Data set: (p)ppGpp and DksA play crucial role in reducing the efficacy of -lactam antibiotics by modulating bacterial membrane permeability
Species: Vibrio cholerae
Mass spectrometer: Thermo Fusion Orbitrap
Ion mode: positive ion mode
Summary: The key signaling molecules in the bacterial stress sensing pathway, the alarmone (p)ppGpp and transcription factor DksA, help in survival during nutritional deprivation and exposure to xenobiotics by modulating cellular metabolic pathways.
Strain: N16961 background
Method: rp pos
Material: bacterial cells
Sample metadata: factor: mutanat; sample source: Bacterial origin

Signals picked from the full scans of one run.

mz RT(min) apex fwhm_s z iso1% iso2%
301.1411 10.24 1.8e6 7 1 17 -
279.1592 10.24 1.4e6 7 1 18 -
719.5415 10.24 1.9e5 52 1 27 4
149.0234 10.24 1.9e5 7 - - -
360.3625 10.24 1.6e5 5 - - -
205.0859 10.24 1.4e5 7 - - -
324.2170 10.24 4.3e4 7 - - -
311.1264 10.27 1.1e5 9 - - -
371.3269 10.30 5.3e5 5 1 24 -
743.4832 10.30 4.2e5 64 - - -
367.2819 10.30 4.0e5 7 1 21 -
272.2220 10.30 1.7e5 5 - - -
345.3000 10.30 9.7e4 7 - - -
362.3265 10.30 8.3e4 7 - - -
577.5204 10.30 6.1e4 59 - - -
293.2085 10.30 5.8e4 9 - - -
271.2268 10.30 5.5e4 9 - - -
721.5012 10.36 2.7e5 62 1 43 11
271.1693 10.36 1.1e5 5 - - -
270.2792 10.36 8.6e4 7 - - -
228.1958 10.36 5.4e4 9 - - -
426.2617 10.39 1.5e6 7 1 20 3
738.5276 10.39 2.6e5 41 1 38 6
747.5169 10.39 2.1e5 59 1 43 -
764.5435 10.39 1.8e5 43 1 49 17
321.1496 10.39 1.2e5 11 1 19 -
770.5025 10.39 1.2e5 57 - - -
680.4864 10.39 1.1e5 16 1 41 12
448.2436 10.39 9.9e4 5 1 17 -
343.1315 10.39 9.5e4 11 - - -
285.2425 10.39 6.8e4 12 - - -
549.4878 10.42 6.2e5 61 1 39 7
522.5972 10.42 5.5e4 43 1 46 -
575.5034 10.45 3.4e5 53 1 38 4
704.4861 10.45 1.1e5 14 1 42 -
466.5347 10.45 1.0e5 25 1 33 -
427.3783 10.45 4.8e4 20 1 22 -
221.1900 10.45 4.5e4 9 - - -
769.4989 10.48 2.7e5 52 - - -
315.1567 10.48 1.4e5 7 1 18 -
293.1748 10.48 1.1e5 7 1 18 -
312.3261 10.48 8.1e4 9 - - -
521.4565 10.48 5.0e4 39 1 42 -
270.3156 10.51 4.3e5 7 - - -
205.1587 10.51 2.9e5 7 1 15 -
364.7307 10.51 1.3e5 36 2 46 -
328.3210 10.51 1.2e5 7 - - -
123.0805 10.51 6.4e4 5 - - -
356.7419 10.51 5.6e4 37 2 54 -
452.2774 10.53 4.8e6 14 1 23 3
474.2592 10.53 3.1e5 7 1 22 -
311.2582 10.53 1.2e5 14 1 19 -
545.4162 10.53 5.8e4 9 1 40 -
281.2476 10.53 5.0e4 9 - - -
384.3473 10.56 2.2e6 11 1 25 3
406.3293 10.56 9.4e5 11 1 24 3
338.3418 10.56 7.1e5 12 1 23 3
321.2400 10.56 6.8e4 14 1 16 -
286.3105 10.56 5.5e4 7 - - -
789.6689 10.56 5.4e4 9 - - -
712.4887 10.59 4.3e5 36 1 39 10
543.4003 10.59 2.1e5 7 - - -
591.4961 10.59 4.9e4 50 1 39 -
309.2037 10.62 3.0e5 7 1 19 -
287.2217 10.62 6.5e4 9 - - -
663.4541 10.62 6.0e4 41 - - -
304.2483 10.62 5.7e4 7 - - -
553.3897 10.62 4.4e4 11 1 35 -
341.2000 10.62 4.4e4 7 - - -
685.4358 10.62 4.3e4 9 1 55 -
690.5070 10.65 6.5e6 37 1 41 8
744.5535 10.65 6.2e5 53 1 47 10
335.1652 10.65 1.7e5 11 1 16 -
357.1472 10.65 1.2e5 11 1 17 -
594.5821 10.65 7.9e4 41 1 40 8
284.2949 10.68 2.4e5 7 1 19 -
293.2087 10.68 1.3e5 7 - - -
483.2719 10.68 5.1e4 9 - - -
259.2057 10.71 7.2e4 7 - - -
272.2585 10.71 6.5e4 5 - - -
455.3344 10.74 3.1e5 7 1 27 -
415.3419 10.74 1.2e5 7 1 22 -
450.3791 10.74 1.0e5 7 - - -
376.3423 10.74 5.4e4 7 - - -
228.2322 10.74 4.9e4 9 - - -
433.3526 10.74 4.4e4 9 - - -
381.2977 10.77 1.8e6 9 1 23 -
341.3052 10.77 1.1e6 7 1 22 -
359.3157 10.77 3.8e5 7 1 22 -
364.2612 10.77 1.3e5 7 - - -
443.2681 10.77 7.5e4 7 - - -
321.2400 10.77 5.1e4 11 - - -
427.2907 10.77 4.6e4 7 - - -
526.5196 10.77 4.3e4 14 1 41 -
688.4915 10.80 6.2e6 18 1 42 -
399.3583 10.80 5.0e5 7 1 26 -
710.4729 10.80 2.3e5 20 1 44 -
299.2581 10.80 5.6e4 12 - - -
664.4915 10.83 1.1e7 21 1 38 8
283.2632 10.83 5.5e4 12 1 25 -
359.7471 10.83 5.2e4 21 2 53 -
366.3731 10.83 4.4e4 12 1 24 -
485.2897 10.83 4.4e4 11 - - -
686.4732 10.86 4.2e5 21 1 40 -
363.7228 10.86 8.4e4 20 2 46 -
523.4722 10.86 5.8e4 25 - - -
351.7228 10.89 1.7e5 21 2 42 -
463.3029 10.89 7.1e4 9 - - -
419.2768 10.89 5.5e4 7 - - -
328.2846 10.89 5.1e4 9 1 21 -
727.4608 10.89 4.9e4 11 1 36 -
454.2928 10.92 4.6e5 7 1 23 -
634.4529 10.92 8.0e4 9 1 35 -
590.4263 10.92 7.7e4 9 - - -
546.4001 10.92 7.2e4 9 1 25 -
507.3292 10.92 7.0e4 9 1 35 -
595.3819 10.92 6.5e4 9 1 36 -
678.4800 10.92 6.3e4 9 - - -
551.3555 10.92 6.3e4 7 1 31 -
639.4082 10.92 6.1e4 9 1 41 -
502.3738 10.92 6.0e4 9 - - -
683.4337 10.92 4.7e4 9 1 35 -
350.7150 10.92 4.7e4 14 2 35 -
662.4758 10.95 3.0e6 18 1 38 -
684.4570 10.95 1.2e5 14 1 43 -
640.6243 10.95 5.0e4 28 1 43 -
702.5071 10.95 4.9e4 27 1 44 -
473.3449 11.01 1.5e5 9 1 28 -
349.1809 11.01 1.4e5 7 1 19 -
468.3895 11.01 1.3e5 9 1 27 -
310.3105 11.01 1.2e5 7 1 20 -
428.3371 11.01 9.5e4 11 - - -
605.4233 11.01 6.9e4 7 1 36 -
371.1628 11.01 6.3e4 9 - - -
385.2925 11.01 5.0e4 9 - - -
256.2635 11.04 2.2e5 9 1 18 -
512.4157 11.04 1.4e5 9 1 31 -
556.4419 11.04 1.3e5 9 - - -
517.3711 11.04 1.1e5 9 1 30 -
496.3398 11.04 1.1e5 7 1 28 -
600.4682 11.04 9.4e4 7 1 33 -
561.3973 11.04 9.1e4 9 1 35 -
336.3262 11.04 6.2e4 9 - - -
644.4944 11.04 6.1e4 9 1 36 -
451.3631 11.04 5.8e4 7 1 30 -
649.4500 11.04 5.4e4 9 - - -
495.3894 11.04 5.2e4 14 1 28 -
454.2929 11.07 1.4e7 7 1 24 3
480.3085 11.07 5.8e5 7 1 24 -
476.2747 11.07 2.6e5 7 - - -
436.2824 11.07 1.4e5 5 - - -
425.7780 11.07 5.7e4 5 - - -
313.2737 11.07 5.4e4 11 - - -
381.2976 11.10 2.5e7 7 1 23 3
739.6057 11.10 6.4e6 7 1 47 11
359.3157 11.10 5.8e6 7 1 21 2
376.3423 11.10 4.6e6 9 1 23 2
341.3051 11.10 1.8e6 7 1 25 2
692.5225 11.10 1.4e6 19 1 42 9
730.5379 11.10 6.0e5 19 1 40 11
443.2680 11.10 4.8e5 11 1 26 3
397.2715 11.10 3.8e5 9 1 23 7
557.4433 11.10 2.4e5 7 2 67 -
427.2905 11.10 2.2e5 11 1 28 15
459.2403 11.10 1.6e5 11 1 29 43
642.6031 11.10 1.1e5 7 1 33 -
549.4546 11.10 1.1e5 7 2 93 -
801.5763 11.10 8.5e4 7 1 48 -
404.3736 11.10 7.3e4 7 - - -
565.4292 11.10 7.0e4 7 - - -
378.2896 11.10 6.0e4 7 - - -
267.2682 11.10 5.5e4 9 - - -
369.3000 11.10 4.6e4 7 - - -
785.5987 11.10 4.4e4 7 1 64 -
338.3418 11.13 6.3e6 9 1 24 2
537.3949 11.13 5.5e5 41 1 32 6
718.6318 11.13 2.9e5 7 1 46 -
675.6761 11.13 1.1e5 7 - - -
416.3558 11.13 1.1e5 9 1 24 -
615.4962 11.13 4.6e4 43 1 56 -
284.2949 11.16 7.8e5 19 1 21 2
360.3238 11.16 4.2e5 7 1 25 -
341.2663 11.16 1.2e5 7 - - -
319.2844 11.16 6.7e4 9 - - -
298.3104 11.16 4.6e4 7 - - -
385.2925 11.19 1.4e5 7 - - -
429.3188 11.19 1.3e5 7 1 23 -
363.3105 11.19 6.7e4 5 - - -
424.3633 11.19 6.6e4 18 - - -
380.3371 11.19 5.9e4 11 - - -
494.5660 11.19 4.9e4 27 1 37 -
480.3087 11.22 7.4e6 7 1 26 4
660.4598 11.22 4.7e5 12 1 39 -
502.2904 11.22 4.0e5 5 1 24 -
584.5613 11.25 1.5e5 12 1 37 10
710.4731 11.25 1.2e5 23 1 44 -
482.9538 11.25 6.6e4 60 1 21 -
596.5978 11.27 1.8e6 30 1 42 9
636.4599 11.27 8.0e5 18 1 35 8
540.5354 11.30 8.2e6 12 1 37 7
